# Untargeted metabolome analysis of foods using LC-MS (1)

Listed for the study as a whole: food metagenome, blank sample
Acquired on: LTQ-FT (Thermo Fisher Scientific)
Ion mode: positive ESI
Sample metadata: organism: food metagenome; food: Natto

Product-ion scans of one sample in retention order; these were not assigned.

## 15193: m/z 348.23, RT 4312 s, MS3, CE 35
261.3010 100
330.2553 71
302.3536 37
243.2831 35
313.0659 22
233.2891 22
320.3080 16
304.1579 12
163.2075 10
295.3345 10
148.9711 9
173.1251 9
189.0815 8
161.2811 7
196.3704 7
147.2634 6
177.1574 6
331.3363 5
192.2069 4
259.3306 4
178.3816 4
168.9350 4
144.8790 4
288.2872 3
279.4507 3
250.1685 3
276.4885 3
130.9313 3
187.3300 3
274.2831 3
175.3376 2
135.1568 2
280.3458 2
180.1973 2
138.2776 2
205.1357 2

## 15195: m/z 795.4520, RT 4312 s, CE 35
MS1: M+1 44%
597.4638 100
439.2458 91
421.3666 26
615.1141 21
557.4277 17
579.2985 12
777.6321 10
714.9879 7
590.5213 6
760.5001 5
550.8880 5
381.3115 5
632.8361 4
663.3306 4
556.8007 4
737.2318 3
706.1958 3
359.2858 3
441.4869 3
528.3915 3
553.5259 3
767.1604 3
735.5505 2
691.3883 2
545.6604 2
724.8392 2
305.1663 2
404.9326 2
677.0383 2
534.6365 2
616.7028 2
776.7363 2
672.6734 2
378.9827 2
637.7750 2
661.0831 2

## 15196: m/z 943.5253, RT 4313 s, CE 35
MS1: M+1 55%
890.4145 100
916.5413 85
812.3925 79
928.1822 53
915.7692 52
781.4578 46
657.5073 42
924.5515 40
805.2448 39
925.3795 38
861.3216 37
824.6688 36
553.0356 36
782.7094 35
794.0392 34
717.7770 29
899.6391 25
826.5020 25
870.4246 24
423.4133 24
635.8461 23
454.2747 22
658.2753 20
908.1227 20
656.6601 19
822.3682 19
818.9689 19
917.4509 18
778.6349 15
784.4854 14
765.5935 14
846.2663 14
809.3987 13
741.3642 13
568.7306 12
817.0341 12

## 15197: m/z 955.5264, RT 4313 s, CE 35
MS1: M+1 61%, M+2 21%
935.5131 100
849.7690 92
868.6814 90
806.1875 90
798.7541 87
811.0938 85
753.4362 80
787.3771 79
742.7143 77
809.4004 71
804.8460 65
865.5143 60
824.5314 48
937.9395 47
757.7440 45
488.0948 42
888.8990 42
720.6124 36
834.5696 35
418.3184 34
937.3190 32
923.5737 32
661.5477 29
806.8895 29
465.2692 25
677.6924 24
665.4556 23
595.4426 23
793.8367 23
614.2418 23
630.3764 22
694.7077 21
724.8681 19
788.6442 19
417.2541 19
566.4260 18

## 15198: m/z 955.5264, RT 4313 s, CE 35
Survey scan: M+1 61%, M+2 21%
938.6389 100
565.7639 88
892.8818 61
928.8920 52
457.1910 48
897.2558 47
765.0292 45
721.5887 38
824.7140 38
864.3292 37
791.2942 33
895.0187 31
920.4539 30
630.6142 30
941.4104 29
832.4130 29
912.7321 28
594.5533 24
490.0616 24
825.6895 23
694.3961 22
849.0320 18
833.4620 17
396.8201 17
696.8602 16
882.5416 15
497.3990 14
483.3583 14
810.3203 14
819.3434 13
817.7178 12
636.2170 12
343.0879 12
869.0032 11
743.4905 11
629.3586 11

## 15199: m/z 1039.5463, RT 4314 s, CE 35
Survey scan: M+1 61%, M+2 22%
909.1327 100
938.5913 96
1021.6810 53
1017.2229 48
1021.0447 46
595.0626 43
877.6134 42
973.9956 41
853.4297 40
924.1918 38
990.2255 38
926.0208 33
902.6609 30
890.1941 29
892.2736 25
777.4415 25
1030.3285 25
703.6784 24
735.5529 23
957.5054 21
854.5958 19
994.6406 18
837.1176 18
466.3648 18
978.2383 16
992.6451 15
734.2406 15
687.4620 13
891.5056 12
864.4512 12
958.7814 11
880.7043 10
868.1327 9
846.5105 9

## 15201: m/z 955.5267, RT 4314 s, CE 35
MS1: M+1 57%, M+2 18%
937.5370 100
824.5444 88
742.0137 86
852.5780 72
832.4853 60
677.7370 59
554.4124 56
630.3657 56
695.9339 53
700.3932 52
897.5689 51
881.1907 51
535.3661 45
838.2247 43
798.6872 43
641.9803 42
323.2985 42
498.1254 40
799.7880 39
854.3952 39
553.4703 38
919.7285 38
840.3906 34
676.3346 30
876.1760 30
778.9555 29
599.6152 29
566.5757 28
731.5197 28
675.5617 26
781.5549 26
874.6021 25
942.0729 23
902.4017 21
807.8356 20
941.2021 20

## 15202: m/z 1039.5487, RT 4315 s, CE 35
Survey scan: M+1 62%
1015.1410 100
993.2637 82
831.6798 65
967.4399 63
832.8639 52
853.4054 52
900.1416 45
1021.1289 41
995.7363 39
926.6926 37
939.1222 36
765.1589 36
891.6163 35
1011.7107 32
836.8271 29
1005.2515 27
934.2290 24
617.2105 23
851.9225 21
943.3793 21
644.3875 21
969.0320 20
691.1304 19
988.1411 18
660.1603 18
620.5419 15
985.1061 15
519.5535 12
938.4603 12
999.9387 11
762.0901 10
1021.8870 10
984.1790 8
629.6852 8
694.3643 8

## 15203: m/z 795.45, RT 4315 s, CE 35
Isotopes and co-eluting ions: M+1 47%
597.4045 100
439.2504 90
421.3463 39
615.0633 17
579.5353 10
557.3246 10
688.5312 7
756.2258 6
697.9231 6
736.5406 6
456.8788 5
776.7056 5
729.5167 4
630.4554 4
749.5661 3
633.2839 3
777.3840 3
759.0185 3
439.9909 3
403.1346 3
740.7560 3
277.3339 3
763.5071 2
271.1838 2
369.4286 2
551.4617 2
746.2413 2
530.4922 2
245.1783 2
623.5539 2
727.3127 2
285.1783 2
789.7725 2
321.2137 2
533.5077 2
652.3240 2

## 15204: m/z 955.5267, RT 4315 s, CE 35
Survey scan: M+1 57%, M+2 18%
901.2792 100
938.5408 85
564.6248 82
940.2111 72
825.8578 63
732.5670 62
593.1182 59
900.0314 54
468.4097 41
847.4342 40
824.7159 39
537.2595 39
630.6888 39
874.1196 38
843.7283 34
791.0593 34
751.0982 32
932.9738 32
747.6931 31
800.6636 30
696.6510 29
840.8369 27
483.2391 26
923.2840 25
757.5033 24
861.9390 23
903.6070 23
742.3171 23
738.5010 20
567.2435 20
589.4232 20
790.1208 19
546.8731 19
796.4455 19
834.0614 18
746.1714 18

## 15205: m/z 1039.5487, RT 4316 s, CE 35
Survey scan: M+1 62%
493.4873 100
999.1836 85
1022.6708 55
772.6924 52
850.7975 43
835.6021 39
705.0320 37
774.3576 34
827.6218 34
421.3171 31
1004.5146 31
790.6426 30
583.4107 28
1013.1608 19
865.4625 18
934.4980 17
1016.3146 17
427.7233 13
766.5618 13
698.4391 12
563.4777 11
926.5035 11
733.2811 11
927.7445 11
912.9174 11
530.5887 10
675.6384 8

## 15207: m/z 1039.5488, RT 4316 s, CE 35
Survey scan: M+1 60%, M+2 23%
931.8955 100
581.4453 34
819.3427 26
951.8447 25
829.3805 24
988.6753 22
1021.5095 17
377.4225 17
652.4264 16
700.6235 15
443.9679 15
836.3566 15
599.5507 15
813.4885 14
925.7200 12
413.3052 11
929.8293 10
612.5990 8
990.4340 7
752.3699 6
642.3908 6
455.1180 6
867.4445 5

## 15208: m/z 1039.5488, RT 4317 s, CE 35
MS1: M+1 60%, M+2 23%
893.5673 100
996.7483 87
1004.1785 72
910.4333 67
604.7850 66
994.4149 62
580.7601 60
722.7918 38
623.6083 36
580.1421 33
817.3049 26
1022.2603 21
478.3380 17
1004.9924 14
850.5391 9

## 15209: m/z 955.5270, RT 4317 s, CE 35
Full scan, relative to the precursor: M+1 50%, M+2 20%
824.8199 100
920.6536 74
915.6844 63
825.6580 45
677.6061 41
740.8552 41
952.0820 35
928.4672 34
909.9960 33
922.7699 33
784.2565 33
853.7750 30
932.2973 30
937.3023 29
910.6411 28
912.6494 27
853.0576 26
744.4860 25
548.5487 23
883.4330 21
399.1990 21
843.3712 19
793.9545 19
355.3300 18
452.6995 16
545.9053 15
938.4444 15
842.6425 14
451.5509 13
689.2677 12
648.4434 12
461.5198 12
791.6411 12
581.7778 11
760.6210 9
639.2273 8

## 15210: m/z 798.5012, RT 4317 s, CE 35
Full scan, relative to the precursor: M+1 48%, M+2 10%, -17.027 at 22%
442.2946 100
600.3952 82
599.5328 51
617.5110 43
452.7145 38
684.6373 33
748.9601 33
625.2628 26
750.3739 25
665.1066 23
782.7012 23
780.5206 23
588.5645 23
441.4157 22
581.6503 22
424.4638 22
626.6075 21
635.6459 21
541.3087 20
553.4507 20
771.4356 20
428.0165 18
317.1317 17
666.7973 17
570.5519 16
606.6168 16
763.5097 15
336.0680 15
685.4899 14
423.4156 14
460.2272 13
601.0139 13
721.4815 13
651.3513 12
332.2271 12
726.3363 12

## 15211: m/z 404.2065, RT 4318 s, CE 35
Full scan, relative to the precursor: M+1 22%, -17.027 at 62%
387.2373 100
355.3475 3
182.0153 3
385.3546 2
337.1174 2
279.0746 2
368.3674 2
367.3988 1
395.0804 1
369.3144 1
259.1906 1

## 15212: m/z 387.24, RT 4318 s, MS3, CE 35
281.0835 100
369.3383 60
263.1768 52
265.1414 24
203.2190 15
234.3091 9
255.0284 9
368.1444 6
232.9421 6
245.0646 5

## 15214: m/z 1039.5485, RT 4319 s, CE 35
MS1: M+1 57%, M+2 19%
1007.5549 100
836.4564 49
780.7164 49
991.2859 48
845.2892 47
967.3740 38
1021.4421 35
1023.2009 28
659.1945 26
933.5292 25
909.7305 25
890.2493 24
458.4236 20
993.2886 19
1010.7585 17
1022.2615 17
932.2843 12
931.0243 12
650.5859 11
859.2861 10
1008.6021 9
856.7875 8
718.6713 7
1004.7568 5

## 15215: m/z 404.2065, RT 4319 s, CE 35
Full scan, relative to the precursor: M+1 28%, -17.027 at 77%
387.1299 100
386.4319 27
355.2198 8
337.3293 3
368.1262 3
182.1072 3
358.1911 2
385.3941 2
281.1932 2
291.2301 1
273.1731 1
363.8365 1
259.1342 1
369.2447 1

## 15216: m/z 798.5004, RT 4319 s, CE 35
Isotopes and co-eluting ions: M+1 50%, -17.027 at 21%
560.8541 100
740.4965 88
720.6911 81
755.3091 79
600.4603 76
738.9030 68
788.9890 59
685.0175 57
702.1804 52
789.6356 48
597.2972 43
334.3142 41
761.1682 41
622.6247 41
677.3745 40
780.6335 40
483.3474 29
546.5894 29
681.1009 29
599.7006 28
463.3851 28
667.2347 28
468.7565 27
442.2165 26
417.2435 26
754.1398 25
443.3132 25
412.3818 25
632.6955 25
712.5561 24
615.8809 24
520.2334 23
583.3005 23
497.2530 22
781.3173 21
723.5347 21

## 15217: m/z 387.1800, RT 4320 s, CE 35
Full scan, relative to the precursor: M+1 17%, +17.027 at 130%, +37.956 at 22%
281.0710 100
263.0345 62
368.2566 25
369.2908 19
245.0502 19
265.1523 17
127.0103 17
233.1021 13
144.9496 11
326.1489 7
119.0796 7
203.1606 5
268.2709 5
377.8663 5
283.1567 4
223.2505 4
304.2253 3
253.2164 3
350.4340 3
137.0956 3
316.2655 3
341.0354 3
266.3116 2
199.0910 2
364.0277 2
352.4097 2
378.9676 2
328.1073 2
373.1024 2
284.1522 2
298.2343 1
355.2522 1
313.6581 1
226.7697 1
238.9011 1
189.0381 1

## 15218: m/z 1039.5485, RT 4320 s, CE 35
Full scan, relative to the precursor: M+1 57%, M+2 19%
879.1753 100
876.1575 88
376.8599 44
836.9919 41
616.2062 40
485.4138 34
777.6881 32
1023.4446 32
468.2227 18
867.7382 12
817.6233 12

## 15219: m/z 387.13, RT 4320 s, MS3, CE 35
368.5117 100
281.2751 58
263.0662 56
126.8714 42
326.0194 30
325.4176 22
167.0534 13
358.4090 11
119.1597 11
233.4612 7
369.4492 6
327.5528 5

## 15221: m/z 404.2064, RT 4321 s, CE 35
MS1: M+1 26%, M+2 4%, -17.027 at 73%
387.2500 100
355.3265 4
358.3996 2
340.8806 2
281.0244 2
337.1600 2
182.0464 2
322.3117 1
267.0554 1
136.1497 1
368.2749 1

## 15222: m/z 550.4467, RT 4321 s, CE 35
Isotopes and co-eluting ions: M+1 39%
532.5497 100
472.5180 5
454.6516 2
533.5553 1

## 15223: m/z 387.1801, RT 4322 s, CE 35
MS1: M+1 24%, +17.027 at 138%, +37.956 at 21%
281.0551 100
262.9446 69
369.3381 55
265.1605 32
126.9882 27
368.3063 19
245.0475 18
118.9673 9
232.9922 8
214.7589 8
295.0715 5
203.0314 4
145.0281 4
269.9551 3
365.9446 3
350.2219 3
283.1901 3
329.2299 2
378.8869 2
136.8927 2
293.9901 1
114.9053 1
223.1324 1
149.0883 1

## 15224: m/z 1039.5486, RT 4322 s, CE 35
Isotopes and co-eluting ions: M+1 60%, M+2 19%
911.4198 100
985.8539 92
813.2988 52
643.0496 52
793.6766 49
486.1557 36
954.7762 36
782.5877 25
846.5344 21
355.2523 17
863.6486 14
795.2201 12
580.5422 11
473.5103 10
658.5067 9
1005.3800 8
1023.5352 8
740.6085 7

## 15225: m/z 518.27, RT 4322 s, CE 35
387.1034 100
369.2929 7
281.0628 5
263.2241 3
266.9833 2
426.1982 1
501.7683 1
497.2468 1
499.5913 1

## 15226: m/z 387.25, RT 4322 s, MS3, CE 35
263.1732 100
244.9495 52
118.9210 49
369.3317 21
368.2125 12
214.8876 7

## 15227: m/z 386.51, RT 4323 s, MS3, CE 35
368.3579 100
358.2770 36
340.3178 29
281.1506 28
316.9033 22
303.9058 12
263.1679 11
299.0233 5

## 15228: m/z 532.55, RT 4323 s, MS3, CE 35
472.5414 100
454.4626 12
374.3350 11
255.2449 3
344.5303 3
514.6293 2
393.4160 2
346.3425 2
316.3816 2
283.1942 2
295.4212 2
473.5742 1
370.5110 1

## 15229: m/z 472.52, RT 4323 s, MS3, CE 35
454.5365 100
199.0923 74
255.2441 50
283.2078 40
316.3580 32
346.4865 31
344.6781 29
328.3763 24
374.3877 17
241.1057 17
267.4145 14
314.3823 13
159.0806 13
295.9283 12
201.1595 10
253.2311 10
229.1861 7
271.4635 7

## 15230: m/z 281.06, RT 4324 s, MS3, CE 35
263.1496 100
118.9543 37
127.0250 24
96.9165 22
262.5452 17
214.8681 17
145.0120 11
108.8728 11
233.0029 9
137.2441 7
202.8895 6
221.2013 4
244.9714 3

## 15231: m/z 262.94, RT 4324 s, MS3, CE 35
245.1047 100
233.0751 75
118.9659 52
136.9757 11
108.8871 10
98.9853 7
126.9288 7

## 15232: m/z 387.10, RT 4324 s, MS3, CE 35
281.0337 100
232.9491 25
263.0483 22
244.9489 20
265.1979 17
369.1756 13
137.2396 13
119.1166 12
262.3405 7
173.0494 6
126.9733 6
214.7832 6
202.7079 5
144.9261 5
282.8033 2

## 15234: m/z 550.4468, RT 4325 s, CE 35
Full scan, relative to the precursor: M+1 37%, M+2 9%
532.5303 100
533.4307 2
454.5029 2
374.4506 1

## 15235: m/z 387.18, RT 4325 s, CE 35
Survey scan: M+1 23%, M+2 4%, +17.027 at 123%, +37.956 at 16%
281.1122 100
263.0125 69
265.2008 26
232.9497 20
369.3025 19
126.9110 16
245.1125 14
118.9762 11
368.4216 11
144.9493 9
202.8903 7
136.9954 4
340.3757 2
172.9077 2
351.2557 2
255.0657 2
221.0859 1
185.0692 1
367.1742 1
244.1194 1
339.1646 1
258.2321 1
350.2035 1
283.0119 1

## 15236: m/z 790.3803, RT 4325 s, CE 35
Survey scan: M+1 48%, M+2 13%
528.2158 100
772.4365 48
695.0067 23
545.4138 19
715.2104 18
771.4134 17
710.2368 17
674.7511 17
625.1833 17
597.7758 16
659.1469 14
282.1924 13
781.2308 13
263.1074 13
628.3527 12
680.6099 11
380.8145 11
546.2363 10
535.3383 10
544.4392 10
652.5045 10
733.7789 9
410.2006 9
658.0248 9
577.4237 9
664.8552 8
606.2175 7
644.4453 7
744.0961 7
674.0743 7
699.7818 7
543.1017 6
518.1798 6
511.4663 6
600.2260 5
562.5073 5

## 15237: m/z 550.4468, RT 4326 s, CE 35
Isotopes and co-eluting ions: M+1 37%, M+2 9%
532.5334 100
533.5482 40
472.5352 5
473.5007 2
374.4233 2
454.4932 2

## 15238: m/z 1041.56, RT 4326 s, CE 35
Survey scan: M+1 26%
911.5629 100
1016.0625 77
791.7531 71
715.6322 63
877.7181 43
759.6203 42
868.9998 35
683.0927 35
944.5253 35
774.8557 33
889.6146 31
954.1949 31
1006.2861 31
959.3586 29
675.0295 29
1008.8129 29
942.6080 26
1023.9126 24
727.8192 23
849.3737 22
1003.4452 21
816.3491 20
827.7839 18
393.4025 16
481.1180 14
879.4849 14
521.3956 13
720.9170 10
933.0640 8
482.0726 8
621.5109 7
973.6425 6
1016.6638 6
499.2972 6
344.1418 4
533.2887 4
